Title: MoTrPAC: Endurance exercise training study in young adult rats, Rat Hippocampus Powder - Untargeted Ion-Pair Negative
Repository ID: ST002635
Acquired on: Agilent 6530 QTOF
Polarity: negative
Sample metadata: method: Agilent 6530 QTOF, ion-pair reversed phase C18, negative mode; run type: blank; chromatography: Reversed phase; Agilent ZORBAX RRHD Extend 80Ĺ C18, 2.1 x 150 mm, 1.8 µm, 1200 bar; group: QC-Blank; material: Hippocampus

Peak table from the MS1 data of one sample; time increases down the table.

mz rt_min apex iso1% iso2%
318.264 5.98 1.1e3 - -
514.120 5.98 9.0e2 - -
594.187 5.98 8.0e2 - -
582.168 5.98 7.6e2 - -
230.869 5.99 1.1e3 - -
158.890 6.01 8.5e2 - -
408.983 6.03 1.3e3 - -
572.990 6.03 1.0e3 - -
162.890 6.03 9.6e2 - -
436.950 6.03 9.4e2 - -
466.969 6.03 7.6e2 - -
352.948 6.03 7.0e2 - -
584.939 6.03 6.9e2 - -
442.969 6.04 1.4e3 - -
536.912 6.04 1.3e3 - -
378.902 6.04 8.4e2 - -
588.882 6.04 7.0e2 - -
511.017 6.06 1.7e3 - -
494.932 6.06 1.1e3 - -
458.968 6.06 1.0e3 - -
554.877 6.06 9.8e2 - -
742.915 6.06 8.2e2 - -
724.934 6.06 7.8e2 - -
590.958 6.06 7.6e2 - -
736.874 6.06 6.8e2 - -
664.962 6.08 1.7e3 - -
624.943 6.08 1.6e3 - -
616.932 6.08 1.5e3 - -
506.003 6.08 1.4e3 - -
710.992 6.08 1.4e3 - -
412.932 6.08 1.2e3 - -
658.939 6.08 1.2e3 - -
514.957 6.08 1.1e3 - -
599.954 6.08 9.6e2 - -
358.965 6.08 9.0e2 - -
460.919 6.08 8.8e2 - -
614.920 6.08 8.3e2 - -
578.898 6.08 7.7e2 - -
452.908 6.08 7.5e2 - -
772.876 6.08 7.5e2 - -
686.975 6.08 7.4e2 - -
605.982 6.08 7.1e2 - -
562.986 6.09 1.3e3 - -
638.960 6.09 8.7e2 - -
556.883 6.09 6.8e2 - -
136.892 6.13 1.6e3 - -
92.928 6.14 7.3e2 - -
135.895 6.14 7.0e2 - -
498.923 6.16 7.0e2 - -
116.972 6.19 1.6e3 - -
398.951 6.19 1.2e3 - -
438.968 6.19 9.8e2 - -
592.871 6.19 7.7e2 - -
600.950 6.21 1.8e3 - -
476.962 6.21 1.6e3 - -
164.890 6.21 1.3e3 - -
400.977 6.21 1.3e3 - -
382.012 6.21 1.3e3 - -
634.912 6.21 1.3e3 - -
592.938 6.21 1.2e3 - -
782.932 6.21 9.1e2 - -
599.964 6.21 8.4e2 - -
559.945 6.21 8.4e2 - -
662.989 6.23 2.0e3 - -
347.011 6.23 1.8e3 - -
236.971 6.23 1.8e3 - -
574.958 6.23 1.7e3 - -
534.920 6.23 1.7e3 - -
334.977 6.23 1.7e3 - -
536.921 6.23 1.5e3 - -
593.019 6.23 1.5e3 - -
560.941 6.23 1.4e3 - -
694.903 6.23 1.2e3 - -
636.882 6.23 1.2e3 - -
584.936 6.23 1.2e3 - -
610.901 6.23 1.2e3 - -
660.914 6.23 1.2e3 - -
624.949 6.23 1.2e3 - -
718.902 6.23 1.1e3 - -
532.922 6.23 1.1e3 - -
436.945 6.23 9.9e2 - -
804.951 6.23 9.7e2 - -
798.932 6.23 8.4e2 - -
424.998 6.23 8.4e2 - -
464.015 6.23 8.2e2 - -
650.942 6.23 7.9e2 - -
580.930 6.23 7.4e2 - -
626.933 6.23 7.2e2 - -
756.940 6.23 7.1e2 - -
562.978 6.24 2.0e3 - -
658.933 6.24 1.9e3 - -
582.963 6.24 1.7e3 - -
698.931 6.24 1.6e3 - -
746.964 6.24 1.6e3 - -
564.974 6.24 1.5e3 - -
638.966 6.24 1.4e3 - -
566.973 6.24 1.2e3 - -
706.951 6.24 1.2e3 - -
442.965 6.24 1.2e3 - -
670.978 6.24 1.1e3 - -
429.015 6.24 1.1e3 - -
258.992 6.24 1.1e3 - -
742.903 6.24 1.1e3 - -
674.946 6.24 9.7e2 - -
378.905 6.24 9.6e2 - -
486.973 6.24 8.7e2 - -
840.921 6.24 6.9e2 - -
316.978 6.26 1.8e3 - -
642.941 6.26 1.6e3 - -
176.988 6.26 1.6e3 - -
634.923 6.26 1.3e3 - -
564.963 6.26 1.3e3 - -
740.925 6.26 1.1e3 - -
612.902 6.26 1.0e3 - -
572.986 6.26 1.0e3 - -
608.960 6.26 8.7e2 - -
762.954 6.26 7.7e2 - -
846.939 6.26 7.4e2 - -
618.917 6.28 1.9e3 - -
462.126 6.28 1.7e3 37 -
700.928 6.28 1.7e3 - -
722.948 6.28 1.6e3 - -
704.977 6.28 1.6e3 - -
716.923 6.28 1.5e3 - -
620.899 6.28 1.3e3 - -
758.914 6.28 1.3e3 - -
502.893 6.28 1.3e3 - -
646.958 6.28 1.1e3 - -
502.937 6.28 1.0e3 - -
788.957 6.28 9.7e2 - -
484.971 6.28 9.6e2 - -
517.957 6.28 9.4e2 - -
542.923 6.28 9.4e2 - -
617.934 6.28 9.4e2 - -
720.888 6.28 7.5e2 - -
800.914 6.28 7.3e2 - -
456.996 6.29 1.9e3 - -
494.933 6.29 1.6e3 - -
682.946 6.29 1.5e3 - -
576.934 6.29 1.5e3 - -
510.936 6.29 1.4e3 - -
724.939 6.29 1.2e3 - -
523.977 6.29 1.1e3 - -
283.264 6.29 1.0e3 - -
223.020 6.29 9.5e2 - -
710.995 6.31 1.8e3 - -
558.952 6.31 1.6e3 - -
588.975 6.31 1.3e3 - -
672.946 6.31 8.1e2 - -
734.891 6.31 8.0e2 - -
513.958 6.31 7.3e2 - -
230.870 6.34 1.0e3 - -
551.030 6.34 7.6e2 - -
344.981 6.36 1.8e3 - -
483.019 6.36 1.5e3 - -
744.011 6.36 1.1e3 - -
559.976 6.36 8.2e2 - -
217.854 6.36 7.3e2 - -
476.141 6.38 1.9e3 - -
631.065 6.38 1.4e3 - -
680.046 6.38 1.3e3 - -
704.002 6.38 8.2e2 - -
595.095 6.39 1.9e3 - -
547.020 6.39 1.9e3 - -
322.999 6.39 1.9e3 - -
487.008 6.39 1.8e3 - -
1013.035 6.39 1.7e3 - -
240.995 6.39 1.6e3 - -
405.001 6.39 1.6e3 - -
477.926 6.39 1.4e3 - -
575.032 6.39 1.4e3 - -
490.017 6.39 1.3e3 - -
514.004 6.39 1.3e3 - -
380.035 6.39 1.1e3 - -
542.006 6.39 1.1e3 - -
529.972 6.39 1.0e3 - -
608.966 6.39 8.1e2 - -
174.038 6.41 1.9e3 - -
420.047 6.41 1.9e3 - -
653.046 6.41 1.6e3 - -
535.072 6.41 1.5e3 - -
516.043 6.41 1.1e3 - -
519.045 6.41 1.1e3 - -
590.989 6.41 1.0e3 - -
412.338 6.41 9.9e2 - -
532.979 6.41 8.5e2 - -
371.981 6.43 1.9e3 - -
508.990 6.43 1.7e3 - -
447.966 6.43 1.7e3 - -
614.004 6.43 1.6e3 - -
502.051 6.43 1.6e3 - -
653.960 6.43 1.4e3 - -
373.978 6.43 1.0e3 - -
365.964 6.43 9.2e2 - -
496.034 6.44 2.0e3 - -
580.009 6.44 1.6e3 - -
450.000 6.44 1.5e3 - -
571.956 6.44 1.4e3 - -
338.044 6.44 1.3e3 - -
544.036 6.44 1.3e3 - -
